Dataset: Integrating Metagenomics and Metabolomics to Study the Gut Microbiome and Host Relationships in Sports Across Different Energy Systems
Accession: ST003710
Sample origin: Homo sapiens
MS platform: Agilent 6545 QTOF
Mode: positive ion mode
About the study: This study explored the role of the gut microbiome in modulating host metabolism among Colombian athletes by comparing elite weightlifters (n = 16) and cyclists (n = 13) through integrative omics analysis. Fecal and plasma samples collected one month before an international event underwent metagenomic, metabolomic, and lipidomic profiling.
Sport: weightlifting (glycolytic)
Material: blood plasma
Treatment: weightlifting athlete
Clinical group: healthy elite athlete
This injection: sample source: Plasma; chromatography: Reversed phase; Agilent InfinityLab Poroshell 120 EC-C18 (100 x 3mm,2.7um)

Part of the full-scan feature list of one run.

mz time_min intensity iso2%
523.361 12.05 9.1e5 3
1043.706 12.05 3.2e5 18
544.338 12.05 1.4e5 7
104.107 12.05 6.4e4 -
1065.687 12.05 4.6e4 -
184.074 12.05 4.5e4 -
1003.710 12.05 4.2e4 16
560.312 12.05 3.6e4 12
1067.670 12.05 2.4e4 27
504.345 12.05 2.3e4 6
1055.190 12.05 1.7e4 -
1096.617 12.05 1.5e4 27
1070.664 12.05 1.1e4 -
795.010 12.05 8.9e3 -
621.274 12.07 1.2e4 -
1001.694 12.08 1.8e4 -
480.346 12.10 2.3e5 -
502.328 12.10 1.2e4 -
399.251 12.20 2.2e4 -
233.190 12.23 2.3e4 -
572.372 12.25 2.3e4 7
510.356 12.27 7.9e4 5
326.379 12.38 1.2e5 3
508.377 12.41 1.3e5 -
510.357 12.43 2.0e5 5
532.338 12.43 1.6e4 -
223.064 12.45 1.0e4 -
548.372 12.46 4.9e4 7
506.361 12.46 1.4e4 -
223.064 12.55 2.5e4 -
225.043 12.55 9.8e3 -
355.070 12.55 8.9e3 -
281.051 12.56 1.1e4 17
243.175 12.58 1.4e4 -
762.559 12.60 1.7e4 14
383.205 12.61 1.8e4 -
758.571 12.63 3.5e5 -
149.023 12.63 2.4e5 1
786.602 12.63 1.5e5 16
129.018 12.63 2.9e4 -
121.028 12.63 2.8e4 -
768.590 12.63 2.6e4 27
794.607 12.63 2.5e4 28
766.576 12.63 2.4e4 -
718.532 12.63 2.4e4 9
703.576 12.63 2.2e4 -
185.081 12.63 2.1e4 -
809.589 12.63 1.6e4 -
496.340 12.63 1.4e4 -
812.615 12.63 1.4e4 16
494.361 12.63 1.3e4 -
742.576 12.63 1.3e4 -
729.592 12.63 1.3e4 -
508.377 12.63 1.3e4 -
184.073 12.63 1.2e4 -
361.223 12.63 1.2e4 -
259.154 12.63 1.1e4 -
301.142 12.63 1.1e4 -
111.008 12.63 1.0e4 -
785.651 12.63 9.7e3 -
782.571 12.65 5.1e5 -
810.601 12.65 2.8e4 -
756.555 12.65 2.0e4 -
772.587 12.65 9.2e3 28
674.506 12.66 2.7e4 10
630.479 12.70 2.9e4 9
586.453 12.73 2.9e4 7
542.427 12.76 3.0e4 7
498.401 12.79 2.7e4 6
454.374 12.81 2.4e4 4
339.196 12.81 1.4e4 -
430.390 12.83 5.2e4 5
410.348 12.83 1.2e4 -
349.295 12.84 1.2e4 -
393.321 12.84 1.1e4 -
428.374 12.88 5.1e4 -
854.585 12.88 1.1e4 18
810.559 12.91 2.2e4 13
524.373 12.93 9.8e5 6
184.073 12.93 1.0e5 -
546.354 12.93 8.2e4 5
360.363 12.93 3.5e4 -
525.420 12.93 2.7e4 -
562.328 12.93 1.5e4 -
125.000 12.93 9.5e3 -
766.532 12.94 3.1e4 -
722.506 12.98 3.6e4 11
678.479 13.03 4.0e4 9
634.453 13.06 4.3e4 9
400.379 13.07 8.6e3 -
590.427 13.09 4.2e4 10
482.325 13.12 8.2e4 4
341.306 13.12 9.9e3 -
502.375 13.16 2.1e4 7
547.403 13.16 1.0e4 -
804.553 13.17 2.2e4 -
458.348 13.19 9.8e3 -
546.399 13.21 3.2e4 -
525.377 13.22 1.3e6 3
1047.739 13.22 8.8e5 18
